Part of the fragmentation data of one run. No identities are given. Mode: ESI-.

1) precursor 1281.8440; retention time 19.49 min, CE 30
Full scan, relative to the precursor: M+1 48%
    [539.0336]=770
    [463.5298]=850
    [328.0422]=775
    [87.0086]=1000
    [83.0034]=634
    [55.9145]=667

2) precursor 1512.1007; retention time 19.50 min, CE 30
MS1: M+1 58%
    [305.2487]=536
    [284.2704]=239
    [283.2646]=483
    [279.2332]=1000
    [240.9082]=273
    [184.4021]=259
    [172.4844]=234
    [156.6382]=257
    [151.7796]=225
    [130.9270]=206
    [128.9235]=238
    [114.4657]=238
    [112.4990]=204
    [97.5827]=200
    [91.8098]=690
    [91.8049]=293
    [66.7498]=191
    [52.3041]=191

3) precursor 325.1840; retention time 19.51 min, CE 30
    [325.1843]=1000
    [183.0122]=97
    [134.9796]=12
    [128.2417]=12
    [91.8101]=26
    [91.8051]=20

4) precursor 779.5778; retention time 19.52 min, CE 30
    [779.5791]=332
    [465.3193]=138
    [464.3137]=125
    [332.2677]=871
    [331.2635]=1000
    [329.2426]=49
    [328.2359]=45
    [304.2352]=52
    [303.2332]=494
    [297.2791]=341
    [284.2465]=49
    [259.2438]=66
    [256.2353]=45
    [255.2325]=165
    [140.0118]=79
    [78.9589]=164

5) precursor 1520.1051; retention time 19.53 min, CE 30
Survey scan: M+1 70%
    [806.3998]=97
    [768.5505]=152
    [751.0709]=83
    [750.5382]=304
    [462.5506]=76
    [451.2325]=76
    [443.4898]=89
    [432.2750]=78
    [367.4900]=80
    [305.2487]=885
    [303.2335]=1000
    [283.2634]=409
    [279.2326]=94
    [140.0120]=128
    [135.8120]=76
    [91.8091]=521
    [78.9592]=107
    [54.0881]=74

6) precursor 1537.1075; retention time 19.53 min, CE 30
    [1152.4891]=101
    [750.5424]=276
    [647.3765]=83
    [436.6120]=95
    [387.8640]=81
    [381.6590]=92
    [305.2513]=587
    [303.2323]=1000
    [283.2653]=337
    [279.2344]=113
    [118.0459]=67
    [111.9690]=86
    [91.8065]=611
    [78.9592]=79
    [57.7304]=64

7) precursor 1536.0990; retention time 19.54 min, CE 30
    [1148.6083]=174
    [828.1767]=182
    [750.5404]=204
    [476.9922]=162
    [321.0239]=197
    [305.2472]=183
    [303.2328]=1000
    [283.2652]=816
    [279.2325]=633
    [156.2583]=152
    [136.0670]=166
    [126.2057]=139
    [109.7541]=138
    [102.8108]=163
    [83.7604]=157

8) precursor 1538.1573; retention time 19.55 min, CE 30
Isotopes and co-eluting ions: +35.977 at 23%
    [1226.0720]=47
    [1085.4445]=41
    [750.5496]=297
    [673.0457]=44
    [515.7850]=44
    [464.3125]=184
    [403.1542]=46
    [329.2485]=73
    [321.3820]=45
    [305.2496]=80
    [303.2331]=1000
    [283.2654]=67
    [259.2435]=50
    [236.6914]=43
    [140.0119]=63
    [91.8109]=64
    [91.8057]=139
    [78.9591]=42

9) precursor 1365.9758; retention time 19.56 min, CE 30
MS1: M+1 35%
    [622.4449]=184
    [137.0316]=150
    [91.8123]=230
    [91.8061]=1000
    [91.2473]=148
    [63.1905]=118

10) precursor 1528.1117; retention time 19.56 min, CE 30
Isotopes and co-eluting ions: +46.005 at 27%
    [1389.5565]=107
    [1201.4207]=97
    [776.5559]=292
    [750.5317]=134
    [547.8157]=79
    [464.3133]=109
    [417.8705]=86
    [344.4766]=85
    [329.2493]=640
    [303.2332]=1000
    [283.2648]=80
    [259.2440]=110
    [250.2670]=91
    [201.8471]=85
    [196.0375]=97
    [140.0121]=99
    [91.8060]=152
    [78.9591]=92

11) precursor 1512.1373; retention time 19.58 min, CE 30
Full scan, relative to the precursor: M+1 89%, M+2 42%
    [939.7119]=43
    [750.5458]=347
    [656.0225]=40
    [464.3139]=154
    [446.3053]=49
    [397.2927]=41
    [363.6703]=42
    [303.2329]=1000
    [259.2436]=68
    [175.7438]=41
    [140.0112]=52
    [133.0130]=45
    [91.8111]=42
    [91.8062]=116

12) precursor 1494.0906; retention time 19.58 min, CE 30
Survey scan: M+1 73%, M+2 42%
    [1419.1924]=140
    [1356.3695]=128
    [937.5157]=128
    [809.8056]=124
    [680.6764]=130
    [669.3908]=129
    [578.5095]=117
    [395.3374]=120
    [303.2324]=462
    [283.2648]=235
    [281.2482]=139
    [279.2322]=1000
    [228.0874]=131
    [219.7715]=125
    [78.9587]=102
    [78.9031]=100

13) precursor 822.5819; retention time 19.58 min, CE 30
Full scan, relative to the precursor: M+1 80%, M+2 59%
    [772.5916]=186
    [283.2647]=373
    [281.2486]=1000

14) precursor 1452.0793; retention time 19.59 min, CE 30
    [815.2659]=122
    [750.5438]=436
    [700.5291]=130
    [494.2468]=141
    [303.2323]=901
    [283.1415]=107
    [281.2487]=1000
    [255.2322]=196
    [137.9870]=86

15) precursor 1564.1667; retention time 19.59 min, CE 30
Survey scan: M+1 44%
    [1222.7126]=66
    [776.5607]=561
    [776.4274]=56
    [329.2485]=1000
    [324.4382]=58
    [303.2321]=116
    [285.2578]=88
    [250.5678]=55
    [219.8252]=58
    [198.5180]=54
    [170.6608]=59
    [155.2298]=50
    [140.0118]=71
    [138.0604]=63
    [105.1286]=55
    [100.2314]=68
    [84.8575]=51
    [78.9586]=52

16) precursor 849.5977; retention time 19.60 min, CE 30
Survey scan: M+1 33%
    [61.9880]=1000

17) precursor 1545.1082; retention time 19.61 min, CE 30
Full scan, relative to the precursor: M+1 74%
    [1357.3624]=167
    [792.5507]=197
    [704.7945]=147
    [571.8295]=154
    [329.2477]=597
    [303.2332]=692
    [283.2658]=250
    [253.6083]=133
    [130.9636]=149
    [113.5355]=114
    [111.5049]=153
    [91.8066]=1000
    [86.4301]=137
    [82.6702]=130
    [78.7694]=106
    [76.0875]=107
    [53.9874]=109
    [50.5743]=99

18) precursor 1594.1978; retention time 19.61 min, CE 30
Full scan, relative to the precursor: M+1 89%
    [772.5792]=196
    [746.5641]=240
    [616.7076]=42
    [536.0664]=42
    [450.6120]=44
    [396.7350]=41
    [283.2643]=662
    [281.2487]=1000
    [255.2329]=853
    [215.0911]=42
    [168.0426]=50
    [91.8093]=280
    [78.9589]=43

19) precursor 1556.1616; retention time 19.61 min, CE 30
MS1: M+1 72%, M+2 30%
    [803.5031]=73
    [768.5485]=306
    [766.5216]=85
    [472.8607]=60
    [305.2486]=1000
    [303.2336]=78
    [286.9812]=64
    [284.2635]=88
    [283.2647]=755
    [254.3061]=74
    [175.7379]=61
    [170.1585]=67
    [154.8055]=60
    [112.0028]=54
    [111.9732]=62
    [91.8107]=131
    [80.4835]=57
    [50.5444]=54

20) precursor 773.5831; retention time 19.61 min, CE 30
    [773.5799]=156
    [464.3143]=75
    [327.2327]=322
    [284.2682]=230
    [283.2667]=361
    [283.2378]=46
    [282.2521]=629
    [281.2486]=1000
    [78.9590]=80
    [59.0136]=44

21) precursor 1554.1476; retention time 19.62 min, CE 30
    [1507.4446]=132
    [1471.6404]=123
    [1291.4478]=126
    [947.5948]=120
    [890.4257]=134
    [766.5350]=178
    [640.4199]=137
    [602.9001]=108
    [549.4588]=126
    [356.0215]=109
    [334.0120]=114
    [329.2484]=785
    [303.2327]=963
    [283.2660]=1000
    [264.2827]=125
    [85.7883]=112
    [78.0991]=108
    [51.8186]=88

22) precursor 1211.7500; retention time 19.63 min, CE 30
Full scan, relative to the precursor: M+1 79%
    [459.2505]=41
    [415.2248]=68
    [305.2489]=164
    [279.2330]=526
    [152.9957]=1000
    [78.9591]=245

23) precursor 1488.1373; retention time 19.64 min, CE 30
    [701.5339]=72
    [700.5238]=183
    [436.2831]=50
    [282.2529]=271
    [281.2486]=1000
    [255.2328]=215

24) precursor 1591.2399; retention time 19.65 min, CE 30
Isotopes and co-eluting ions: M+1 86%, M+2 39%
    [1238.8767]=41
    [1214.8888]=42
    [868.2654]=47
    [744.6135]=53
    [743.6065]=1000
    [283.2628]=63
    [281.2477]=350
    [168.0432]=928
    [91.8065]=114
    [78.9589]=681

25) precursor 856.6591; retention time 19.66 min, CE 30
    [796.6451]=818
    [795.6315]=99
    [305.2486]=975
    [283.2647]=500
    [169.0470]=46
    [168.0431]=887
    [78.9590]=1000

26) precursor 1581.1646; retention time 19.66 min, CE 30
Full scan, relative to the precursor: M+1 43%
    [1202.7383]=240
    [966.5828]=198
    [920.8655]=189
    [793.5608]=227
    [527.4752]=172
    [433.8453]=184
    [432.9565]=192
    [393.8193]=176
    [389.6896]=207
    [330.2545]=288
    [329.2478]=1000
    [285.2573]=237
    [283.2652]=758
    [184.2334]=215
    [112.1738]=141
    [101.1176]=147
    [91.8105]=190
    [91.8058]=337

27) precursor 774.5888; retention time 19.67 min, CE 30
    [464.3152]=431
    [446.3051]=125
    [327.2329]=1000
    [283.2410]=463
    [282.2525]=170
    [281.2488]=162
    [267.2694]=108
    [196.0376]=128
    [140.0115]=155
    [78.9590]=219
    [59.0134]=77

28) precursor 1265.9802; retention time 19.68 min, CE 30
    [1088.9766]=838
    [190.9480]=639
    [163.5046]=804
    [91.8102]=829
    [91.8050]=1000
    [64.5362]=671
    [62.6712]=622
    [56.9440]=620

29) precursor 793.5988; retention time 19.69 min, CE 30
    [743.6085]=441
    [481.3128]=103
    [480.3055]=81
    [331.2652]=227
    [330.2524]=652
    [329.2491]=710
    [286.2627]=124
    [285.2581]=216
    [284.2676]=552
    [283.2645]=1000
    [231.2121]=43
    [196.0381]=115
    [168.0429]=355
    [140.0117]=234
    [78.9590]=320
    [59.0134]=42

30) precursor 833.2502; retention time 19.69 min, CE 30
    [773.5878]=157
    [772.5876]=182
    [284.2678]=86
    [283.2642]=391
    [282.2521]=243
    [281.2486]=1000

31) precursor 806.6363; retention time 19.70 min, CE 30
    [746.5699]=281
    [283.2642]=428
    [255.2330]=1000
    [168.0431]=74
    [78.9590]=72

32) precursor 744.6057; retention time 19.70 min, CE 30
    [744.6143]=192
    [285.2707]=234
    [284.2684]=561
    [283.2646]=422
    [281.2384]=405
    [280.2361]=1000
    [279.2331]=760
    [219.9110]=41
    [168.0430]=416
    [133.1110]=42
    [83.9440]=42
    [78.9589]=491
    [57.8933]=40

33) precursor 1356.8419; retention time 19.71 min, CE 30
    [1225.4391]=1000
    [603.5347]=839
    [538.1389]=938
    [486.5502]=774
    [164.9398]=782
    [126.8364]=775
    [113.0250]=951
    [98.0864]=712

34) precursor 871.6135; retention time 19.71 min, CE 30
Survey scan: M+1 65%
    [793.8333]=62
    [647.2448]=51
    [592.2217]=48
    [340.9222]=56
    [319.2650]=46
    [305.2477]=80
    [155.9120]=45
    [112.9857]=1000
    [99.0520]=59
    [94.9990]=47
    [71.0582]=41

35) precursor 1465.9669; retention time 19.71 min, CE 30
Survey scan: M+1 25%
    [1205.6394]=917
    [829.9682]=771
    [623.8907]=821
    [593.3527]=1000
    [505.5308]=780
    [327.1560]=771
    [298.2531]=767
    [86.0667]=700
    [81.9899]=754
    [70.0666]=604
    [57.0208]=739

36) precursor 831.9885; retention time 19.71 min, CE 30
    [772.5858]=267
    [283.2641]=349
    [281.2486]=1000

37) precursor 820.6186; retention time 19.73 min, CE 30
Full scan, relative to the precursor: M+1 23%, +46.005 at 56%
    [743.6070]=58
    [688.4305]=57
    [567.1102]=52
    [406.2839]=44
    [355.8264]=56
    [331.2633]=293
    [309.2804]=239
    [279.2318]=60
    [276.1625]=49
    [174.1727]=42
    [100.0599]=46
    [78.9591]=178
    [61.9880]=1000

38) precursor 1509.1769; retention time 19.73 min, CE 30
    [1421.1527]=201
    [1312.5190]=188
    [1219.9966]=196
    [1196.7681]=231
    [948.2587]=189
    [751.5433]=193
    [750.5414]=187
    [572.8444]=206
    [556.6533]=165
    [523.4653]=184
    [402.5982]=162
    [303.2319]=1000
    [270.7394]=163
    [194.0243]=196
    [169.0957]=189
    [91.8085]=592
    [77.2660]=153
    [64.4351]=152

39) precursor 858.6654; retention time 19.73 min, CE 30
    [798.6019]=205
    [307.2643]=1000
    [283.2643]=357
    [281.2490]=45
    [168.0431]=44
    [78.9589]=44

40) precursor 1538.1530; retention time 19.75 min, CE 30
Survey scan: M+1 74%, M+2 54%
    [1503.9664]=48
    [751.5394]=181
    [750.5386]=212
    [516.6046]=44
    [464.3134]=156
    [332.7332]=49
    [304.2374]=230
    [303.2335]=1000
    [165.8033]=46
    [91.8062]=307
    [88.6549]=42
    [88.4352]=43

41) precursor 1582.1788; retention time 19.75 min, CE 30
    [795.5749]=191
    [794.5662]=127
    [332.2682]=245
    [331.2643]=1000
    [284.2682]=168
    [283.2646]=609
    [140.0117]=43
    [91.8102]=127
    [91.8041]=52
    [78.9590]=41

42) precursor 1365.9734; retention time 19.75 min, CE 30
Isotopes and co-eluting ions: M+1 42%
    [279.2320]=1000
    [266.2008]=767
    [250.1030]=858
    [180.9660]=738
    [73.9725]=795
    [53.9948]=651
    [53.8973]=675
    [50.9194]=691

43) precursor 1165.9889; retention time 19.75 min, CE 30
    [329.7341]=888
    [239.1904]=755
    [193.1200]=1000
    [167.9656]=762

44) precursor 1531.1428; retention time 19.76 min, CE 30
    [891.0684]=123
    [398.0230]=123
    [355.0040]=101
    [334.0977]=105
    [283.2640]=524
    [280.2353]=151
    [279.2329]=1000
    [273.0143]=121
    [196.0584]=94
    [195.3716]=124
    [163.5048]=103
    [142.4649]=99
    [108.1392]=105
    [91.8059]=545
    [81.7000]=107
    [69.5097]=102
    [58.9259]=93
    [54.6189]=95

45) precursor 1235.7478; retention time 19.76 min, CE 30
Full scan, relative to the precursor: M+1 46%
    [516.3903]=111
    [279.2330]=466
    [272.8067]=99
    [152.9959]=1000
    [104.0275]=85
    [90.9006]=85
    [85.0821]=86
    [78.9589]=200

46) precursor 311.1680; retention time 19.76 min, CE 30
    [311.1692]=1000
    [183.0120]=81
    [173.0901]=24
    [167.9657]=21
    [69.0374]=16
    [56.0536]=17

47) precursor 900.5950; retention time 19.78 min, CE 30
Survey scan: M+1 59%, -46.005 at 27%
    [112.9856]=1000

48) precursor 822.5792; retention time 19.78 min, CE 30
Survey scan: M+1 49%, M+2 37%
    [772.5865]=221
    [283.2644]=323
    [281.2487]=1000
    [168.0425]=49

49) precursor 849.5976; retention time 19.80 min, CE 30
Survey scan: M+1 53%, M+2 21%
    [308.2657]=136
    [307.2640]=256
    [283.2640]=122
    [61.9881]=1000

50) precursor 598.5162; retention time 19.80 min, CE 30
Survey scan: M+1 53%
    [61.9880]=1000

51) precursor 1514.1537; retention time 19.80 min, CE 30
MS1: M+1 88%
    [726.5408]=222
    [281.2496]=109
    [279.2605]=54
    [279.2329]=1000
    [91.8072]=97

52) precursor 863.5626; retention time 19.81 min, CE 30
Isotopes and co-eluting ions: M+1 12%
    [808.6636]=106
    [795.5698]=366
    [775.8089]=106
    [481.8863]=130
    [447.0256]=130
    [332.2659]=861
    [331.2644]=1000
    [284.2684]=453
    [283.2651]=879
    [262.8786]=114
    [107.9629]=89

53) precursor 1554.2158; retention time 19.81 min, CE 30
    [924.6497]=95
    [794.5666]=176
    [667.2150]=108
    [442.0706]=103
    [389.7650]=91
    [332.2681]=351
    [331.2645]=1000
    [303.2326]=176
    [283.2638]=752
    [249.1041]=90
    [247.4449]=99
    [196.0377]=91
    [143.6220]=87
    [140.0120]=110
    [127.0186]=86
    [94.6126]=91
    [91.8109]=145
    [91.8054]=187

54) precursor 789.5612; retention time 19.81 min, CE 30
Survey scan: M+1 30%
    [726.5403]=152
    [711.1708]=164
    [328.2354]=453
    [327.2332]=1000
    [284.2701]=182
    [283.2686]=864
    [283.2387]=221
    [282.7055]=139
    [281.2493]=216
    [279.2332]=728
    [260.8142]=139
    [254.9708]=132
    [152.9958]=225
    [92.0437]=106
    [78.9590]=563
    [65.9108]=126
    [59.0131]=103

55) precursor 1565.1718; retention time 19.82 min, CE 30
    [1466.5624]=586
    [1196.7743]=515
    [528.7593]=643
    [525.5974]=677
    [460.0214]=608
    [329.2491]=1000
    [303.2327]=586
    [158.8352]=487
    [115.2233]=477
    [110.8163]=435
    [106.2304]=448
    [75.2850]=381
    [65.8591]=420
    [57.0941]=425

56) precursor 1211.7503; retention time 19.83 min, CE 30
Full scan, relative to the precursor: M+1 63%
    [433.2366]=127
    [415.2260]=63
    [305.2488]=181
    [279.2333]=586
    [152.9958]=1000
    [78.9590]=351

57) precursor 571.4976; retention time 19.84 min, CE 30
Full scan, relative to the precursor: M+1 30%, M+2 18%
    [477.7239]=258
    [352.5556]=265
    [233.2454]=266
    [168.6677]=229
    [160.6395]=269
    [158.3690]=225
    [110.6085]=236
    [93.3473]=250
    [91.8090]=1000
    [79.9622]=190
    [76.4445]=240
    [67.3903]=230
    [64.5602]=247
    [63.5539]=210

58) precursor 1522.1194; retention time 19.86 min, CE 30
    [579.4609]=114
    [468.9758]=109
    [332.2702]=187
    [331.3002]=104
    [331.2635]=730
    [283.2643]=385
    [280.2354]=227
    [279.2328]=1000
    [180.2746]=115
    [154.9452]=101
    [144.7030]=97
    [92.4360]=83
    [91.8065]=362
    [85.4363]=86
    [79.0547]=82
    [77.6714]=89
    [59.3748]=99
    [53.8537]=83

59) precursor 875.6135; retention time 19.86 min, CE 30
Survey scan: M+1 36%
    [869.9280]=46
    [339.1986]=201
    [317.8896]=41
    [208.9494]=50
    [61.9880]=1000

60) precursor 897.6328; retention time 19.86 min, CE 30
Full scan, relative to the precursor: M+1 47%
    [805.7979]=73
    [769.5984]=63
    [672.2741]=67
    [626.1779]=75
    [477.5668]=64
    [176.2282]=63
    [168.0428]=67
    [112.9856]=1000

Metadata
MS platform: Thermo Q Exactive Orbitrap
This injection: run type: pooled QC; method: negative mode; chromatography: Reversed phase; Imtakt Cadenza CD-C18 (150 x 2.1mm, 3um); sample source: Heart; material: Heart; treatment: High Fat Diet
Project: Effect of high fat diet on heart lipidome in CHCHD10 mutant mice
